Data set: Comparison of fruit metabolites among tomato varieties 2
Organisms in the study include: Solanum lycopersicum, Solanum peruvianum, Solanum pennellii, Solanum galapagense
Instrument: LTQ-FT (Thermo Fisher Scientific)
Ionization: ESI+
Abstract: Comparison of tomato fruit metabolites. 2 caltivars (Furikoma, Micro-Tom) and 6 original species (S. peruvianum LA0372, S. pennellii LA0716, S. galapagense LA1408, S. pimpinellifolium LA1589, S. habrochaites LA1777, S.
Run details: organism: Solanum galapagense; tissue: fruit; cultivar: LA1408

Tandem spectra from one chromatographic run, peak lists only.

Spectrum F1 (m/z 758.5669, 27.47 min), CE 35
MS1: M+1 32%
215.0366 41
281.0815 37
341.1478 68
429.1370 62
474.9893 58
478.3190 100
479.0793 62
554.4909 73
594.1271 44
596.2221 42
654.1713 43
697.2194 42
701.0339 42
743.4305 100

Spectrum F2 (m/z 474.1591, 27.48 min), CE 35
233.1346 3
353.1349 100

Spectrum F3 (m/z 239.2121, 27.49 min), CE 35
88.8858 36
105.0386 33
143.0993 23
152.2004 13
165.0596 11
171.0638 8
193.0436 49
198.0746 25
203.0086 56
208.2051 7
217.2065 26
221.0959 100
224.2467 15
229.8609 22

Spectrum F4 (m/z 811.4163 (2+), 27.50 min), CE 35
666.3699 10
680.2836 55
680.9959 11
723.0115 15
728.6238 6
736.7717 100
737.4728 40
788.5231 24
793.9423 10
1066.4951 10
1164.5071 8
1165.5027 21
1166.5132 6
1222.6410 10

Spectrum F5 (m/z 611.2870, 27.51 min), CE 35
177.1077 10
195.0872 15
196.1588 9
366.2078 11
367.2488 9
397.2812 37
398.2664 60
399.2559 85
437.2521 8
438.2395 13
448.1816 19
449.2419 62
450.2145 100
579.3481 41

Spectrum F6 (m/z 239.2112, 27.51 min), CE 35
88.9946 12
105.9616 14
121.0438 26
133.0812 60
153.8715 14
155.0610 44
183.2284 69
194.1426 13
194.7923 28
196.1029 57
197.1590 63
198.1900 38
208.1910 20
221.0491 100

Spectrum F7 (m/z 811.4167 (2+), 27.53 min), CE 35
666.2156 13
679.9028 13
680.5693 59
722.7747 13
728.0938 7
736.7849 100
737.5256 41
788.4709 23
793.7140 11
802.2993 5
1066.4177 5
1164.5764 9
1165.5377 17
1222.5293 9

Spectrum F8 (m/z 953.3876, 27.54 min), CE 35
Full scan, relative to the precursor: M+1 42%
634.2483 5
666.2493 6
695.2794 6
721.2811 13
739.2020 14
754.3909 4
757.1302 44
780.1649 6
789.2405 13
798.2569 11
830.2219 15
877.1843 5
903.2734 30
921.1588 100

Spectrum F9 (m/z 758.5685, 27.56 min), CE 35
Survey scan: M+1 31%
324.8617 56
457.1647 38
478.4028 86
496.4498 100
502.5642 35
539.7089 52
554.7078 45
596.2158 82
607.4979 46
617.3344 37
635.3369 54
654.1585 51
721.9340 44
726.3890 41

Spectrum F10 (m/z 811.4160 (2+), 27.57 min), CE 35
666.1929 11
680.2762 51
680.9641 15
723.0717 12
728.2062 5
736.7957 100
737.4630 37
788.5391 19
793.5565 10
1066.4451 7
1164.4772 7
1165.4934 20
1166.4314 6
1222.5049 9

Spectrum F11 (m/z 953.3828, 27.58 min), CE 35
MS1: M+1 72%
634.2140 4
695.2925 5
721.2213 12
738.4387 4
739.1965 11
757.1087 40
780.2361 5
789.2628 10
798.1130 12
830.1647 14
877.2382 5
885.1158 3
903.2828 31
921.1591 100

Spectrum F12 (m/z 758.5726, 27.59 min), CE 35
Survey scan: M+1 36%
267.0761 35
281.1531 30
456.7405 27
492.7929 44
496.2491 52
502.4106 28
526.3109 26
528.2618 52
548.1041 40
559.4018 58
564.7103 50
650.7448 60
678.6511 33
740.4681 100

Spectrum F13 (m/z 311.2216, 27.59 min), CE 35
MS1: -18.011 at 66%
204.0785 25
205.0116 11
206.0302 11
210.1661 11
245.1185 19
246.0724 68
247.0767 57
248.1274 41
268.8372 22
270.0086 39
275.3323 11
282.9536 61
283.9556 100
293.1292 37

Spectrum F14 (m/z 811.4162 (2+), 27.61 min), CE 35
665.7054 4
666.4633 16
679.8793 16
680.5352 44
722.9461 18
736.7719 100
737.4763 28
788.5117 25
794.0709 7
1066.5078 8
1164.5046 8
1165.5464 18
1166.6008 6
1222.5190 9

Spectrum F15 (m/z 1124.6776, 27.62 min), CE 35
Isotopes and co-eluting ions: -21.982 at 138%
994.5872 3
995.5735 8
1038.5897 4
1062.6327 2
1065.6641 41
1066.6023 100
1067.5709 2
1096.5875 4
1105.5905 6
1106.5830 26

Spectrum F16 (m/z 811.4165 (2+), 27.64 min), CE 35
666.0847 11
680.2346 46
681.0518 15
722.7551 14
728.1530 7
736.7658 100
737.5468 34
788.5848 27
793.7973 9
802.1212 6
1066.5415 7
1164.5006 7
1165.5135 18
1222.5138 9

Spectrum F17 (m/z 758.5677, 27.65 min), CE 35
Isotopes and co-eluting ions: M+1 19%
270.9108 53
429.1932 78
478.8407 50
492.7205 71
496.3452 88
502.5060 100
552.5068 39
575.4477 65
596.2922 40
663.9644 80
678.2278 42
726.5668 42
740.8816 55
742.7577 77

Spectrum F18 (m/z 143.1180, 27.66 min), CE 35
69.1006 2
97.0669 5
99.0728 2
102.0776 19
107.1237 3
115.0730 3
120.0584 2
125.1124 100
134.0136 6

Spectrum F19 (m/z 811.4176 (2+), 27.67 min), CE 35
666.2024 8
667.0175 7
680.2335 44
680.9142 9
722.8101 11
728.1417 6
736.9367 100
788.4977 19
794.0931 5
1066.5288 6
1164.5449 7
1165.4912 15
1166.4895 5
1222.5251 7

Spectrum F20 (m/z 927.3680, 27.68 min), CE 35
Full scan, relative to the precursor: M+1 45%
634.2353 2
695.2379 2
721.2518 8
739.1848 7
757.2341 21
772.1104 9
789.3360 3
804.1648 13
877.2881 17
895.2447 100

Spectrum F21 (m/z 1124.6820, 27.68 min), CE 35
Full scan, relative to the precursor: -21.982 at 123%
864.3657 2
994.5707 3
995.5623 6
1038.5792 4
1065.5811 30
1066.5780 100
1067.6459 3
1096.7085 2
1105.5820 7
1106.5782 25

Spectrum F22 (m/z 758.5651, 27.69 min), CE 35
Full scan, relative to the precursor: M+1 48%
249.2299 21
267.3248 56
280.8409 34
461.1229 29
478.6810 100
503.3501 22
573.4099 90
596.4344 33
634.7277 49
636.3858 49
678.6122 42
722.8741 44
740.3782 37
741.1771 33

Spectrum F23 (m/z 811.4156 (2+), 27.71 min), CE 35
666.5144 15
680.2537 56
681.0589 13
722.8530 12
736.7883 100
737.4916 33
788.4937 21
793.6393 9
1065.3671 4
1066.4945 7
1164.4989 8
1165.5427 19
1166.5179 5
1222.4863 7

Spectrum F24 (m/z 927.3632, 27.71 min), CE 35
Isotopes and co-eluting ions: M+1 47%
634.2035 2
695.3237 3
721.1778 9
739.2527 7
757.2338 22
772.2162 9
789.2317 4
804.1061 12
877.2410 16
895.1808 100

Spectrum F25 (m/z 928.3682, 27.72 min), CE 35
696.3954 3
721.4281 2
722.3493 7
740.1422 9
757.3257 5
758.3266 18
772.2495 3
773.2030 8
790.1615 4
804.2234 3
805.1873 10
878.1745 20
895.5651 13
896.2521 100

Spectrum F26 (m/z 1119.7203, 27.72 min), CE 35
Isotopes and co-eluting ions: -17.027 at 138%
666.8346 10
1040.3374 41
1047.2168 100
1076.1508 29
1101.3142 43

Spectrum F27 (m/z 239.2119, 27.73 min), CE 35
95.0574 16
131.0899 21
143.1056 17
155.1297 18
169.2038 61
170.0581 13
183.1811 40
193.2152 28
198.0424 24
203.0877 30
208.0916 64
211.0775 70
221.1175 100
230.1585 15

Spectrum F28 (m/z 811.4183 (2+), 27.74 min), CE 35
666.2222 14
680.2496 46
680.9869 15
722.8410 12
728.0407 6
736.7905 100
737.4838 31
788.3295 14
793.7272 13
1066.4518 7
1164.6051 8
1165.5107 19
1166.4819 6
1222.4685 11

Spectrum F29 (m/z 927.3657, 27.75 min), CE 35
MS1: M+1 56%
695.3199 3
721.1541 8
739.1789 7
757.1448 19
772.1384 8
789.3191 3
804.1970 10
877.1553 17
895.1837 100

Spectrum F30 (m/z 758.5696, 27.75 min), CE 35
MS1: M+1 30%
281.2108 79
327.1541 59
474.0825 39
476.4238 34
515.5023 35
575.6323 28
586.9287 29
648.3547 45
655.3939 29
660.9385 44
662.5062 50
698.8212 39
711.5380 29
740.4883 100
